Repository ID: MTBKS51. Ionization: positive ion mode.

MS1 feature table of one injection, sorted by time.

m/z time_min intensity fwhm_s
531.375 15.35 3.3e1 3
512.396 15.36 8.3e1 10
101.010 15.36 5.7e1 41
601.523 15.36 5.2e1 2
503.420 15.36 5.1e1 3
676.646 15.36 4.7e1 5
703.521 15.36 4.4e1 5
568.172 15.36 3.5e1 7
584.481 15.36 1.0e2 7
608.590 15.36 8.7e1 9
595.262 15.36 8.1e1 3
540.437 15.36 8.1e1 5
591.533 15.36 5.9e1 6
531.456 15.36 5.8e1 4
751.486 15.36 3.7e1 4
788.570 15.36 3.4e1 4
556.442 15.37 1.0e2 4
521.471 15.37 9.9e1 28
571.452 15.37 7.8e1 3
527.427 15.37 6.7e1 5
575.518 15.37 6.1e1 6
514.517 15.37 4.7e1 7
642.581 15.37 4.6e1 6
397.335 15.37 4.1e1 10
690.667 15.37 3.8e1 4
563.514 15.38 7.8e1 11
634.605 15.38 7.4e1 7
659.498 15.38 6.1e1 15
456.446 15.38 6.0e1 10
165.993 15.38 5.3e1 23
383.213 15.38 3.7e1 5
485.484 15.38 3.1e1 4
768.531 15.39 6.4e1 6
545.460 15.39 6.1e1 4
453.400 15.39 5.8e1 13
716.544 15.39 5.4e1 6
447.354 15.39 4.9e1 11
429.309 15.39 3.7e1 3
644.476 15.39 3.7e1 7
552.532 15.40 1.2e2 20
452.400 15.40 1.1e2 23
604.566 15.40 8.6e1 5
577.530 15.40 6.3e1 8
443.325 15.40 5.9e1 18
607.568 15.40 5.7e1 5
455.423 15.40 4.6e1 7
637.630 15.40 4.0e1 12
313.905 15.40 3.5e1 12
313.235 15.40 3.3e1 6
476.413 15.41 7.0e1 11
357.252 15.41 5.9e1 9
349.276 15.41 4.8e1 7
686.631 15.41 4.1e1 9
460.372 15.41 4.1e1 6
338.340 15.41 3.7e1 7
547.481 15.42 8.2e1 19
335.276 15.42 8.2e1 13
616.460 15.42 6.0e1 5
623.603 15.42 5.3e1 6
663.451 15.42 5.1e1 3
555.440 15.42 4.6e1 6
747.549 15.42 4.4e1 12
678.659 15.42 4.4e1 3
474.399 15.42 4.2e1 5
514.418 15.42 4.0e1 4
336.293 15.42 3.9e1 13
486.381 15.42 3.9e1 4
102.089 15.42 3.2e1 10
618.571 15.42 8.8e1 18
540.426 15.42 7.6e1 6
100.013 15.42 7.2e1 8
366.314 15.42 6.9e1 19
451.383 15.42 5.6e1 4
462.396 15.42 5.5e1 13
354.287 15.42 4.5e1 6
409.343 15.42 3.8e1 11
657.598 15.42 3.7e1 3
529.417 15.43 9.1e1 26
573.474 15.43 8.1e1 5
436.370 15.43 6.8e1 29
421.339 15.43 5.4e1 18
527.526 15.43 4.0e1 4
458.351 15.43 3.3e1 4
662.640 15.44 6.3e1 8
656.583 15.44 5.0e1 6
513.511 15.44 4.8e1 3
541.432 15.44 4.7e1 5
514.525 15.44 4.2e1 6
760.550 15.44 4.2e1 7
486.392 15.44 4.0e1 6
426.399 15.44 3.6e1 7
363.287 15.44 3.2e1 2
556.450 15.45 1.3e2 4
632.588 15.45 9.2e1 8
271.274 15.45 8.4e1 5
423.341 15.45 7.4e1 14
554.444 15.45 7.3e1 6
487.363 15.45 7.2e1 4
479.421 15.45 7.2e1 19
650.630 15.45 6.1e1 5
463.384 15.45 5.8e1 5
686.511 15.45 4.6e1 6
769.547 15.45 4.6e1 10
467.342 15.45 4.0e1 4
241.885 15.45 3.3e1 8
705.519 15.45 3.1e1 4
561.500 15.46 7.5e1 12
502.424 15.46 6.9e1 7
768.529 15.46 6.7e1 3
456.439 15.46 6.5e1 4
605.562 15.46 6.3e1 7
494.800 15.46 5.1e1 13
448.380 15.46 4.9e1 3
439.378 15.46 4.7e1 6
338.336 15.46 4.0e1 13
489.323 15.46 3.9e1 5
583.590 15.46 3.3e1 8
710.639 15.46 3.1e1 6
580.562 15.47 1.3e2 22
582.573 15.47 8.5e1 3
591.547 15.47 7.4e1 4
517.438 15.47 6.3e1 21
503.411 15.47 6.1e1 3
450.392 15.47 5.6e1 6
629.455 15.47 3.8e1 5
256.911 15.47 3.6e1 7
420.341 15.47 3.4e1 4
594.578 15.47 1.1e2 9
563.521 15.47 9.3e1 8
335.280 15.47 7.8e1 4
464.404 15.47 7.4e1 3
612.531 15.47 6.9e1 10
291.249 15.47 4.3e1 23
644.472 15.47 4.1e1 4
611.513 15.47 3.4e1 5
486.486 15.47 3.3e1 13
509.472 15.48 1.1e2 20
521.475 15.48 1.1e2 5
593.559 15.48 6.8e1 6
465.394 15.48 6.5e1 4
660.617 15.48 6.0e1 20
603.542 15.48 5.5e1 15
528.531 15.48 3.1e1 12
525.498 15.49 1.1e2 6
271.271 15.49 9.3e1 5
481.443 15.49 8.4e1 17
575.513 15.49 7.3e1 7
441.340 15.49 6.1e1 3
674.635 15.49 5.3e1 8
575.397 15.49 4.4e1 11
461.377 15.49 4.0e1 4
688.664 15.49 3.9e1 8
658.497 15.50 1.1e2 13
579.547 15.50 8.1e1 10
456.445 15.50 5.6e1 3
619.573 15.50 5.5e1 12
451.383 15.50 4.7e1 4
499.489 15.50 4.6e1 8
630.466 15.50 4.5e1 3
426.390 15.50 4.0e1 5
556.452 15.51 1.1e2 3
551.519 15.51 1.1e2 17
495.458 15.51 1.0e2 29
511.491 15.51 9.0e1 17
497.475 15.51 8.6e1 17
142.993 15.51 7.0e1 48
453.406 15.51 6.3e1 7
609.599 15.51 5.5e1 6
631.571 15.51 5.3e1 3
453.773 15.51 4.6e1 6
537.506 15.52 1.1e2 27
586.518 15.52 8.8e1 6
623.615 15.52 5.4e1 5
489.404 15.52 5.0e1 4
703.512 15.52 5.0e1 14
500.497 15.52 4.5e1 11
394.337 15.52 4.5e1 8
352.305 15.52 3.8e1 6
468.445 15.53 1.1e2 3
558.483 15.53 1.1e2 26
452.394 15.53 1.0e2 5
587.504 15.53 7.9e1 4
531.448 15.53 7.5e1 10
286.905 15.53 5.5e1 19
513.406 15.53 5.2e1 12
613.525 15.53 5.2e1 5
461.369 15.53 5.1e1 15
141.960 15.53 4.3e1 6
678.234 15.53 3.8e1 18
141.984 15.53 1.3e2 23
526.418 15.53 1.3e2 27
484.475 15.53 1.1e2 31
547.487 15.53 1.1e2 12
410.345 15.53 9.9e1 7
498.383 15.53 8.2e1 5
513.508 15.53 7.6e1 4
527.426 15.53 7.2e1 4
589.521 15.53 7.1e1 4
437.366 15.53 6.6e1 12
662.626 15.53 6.5e1 10
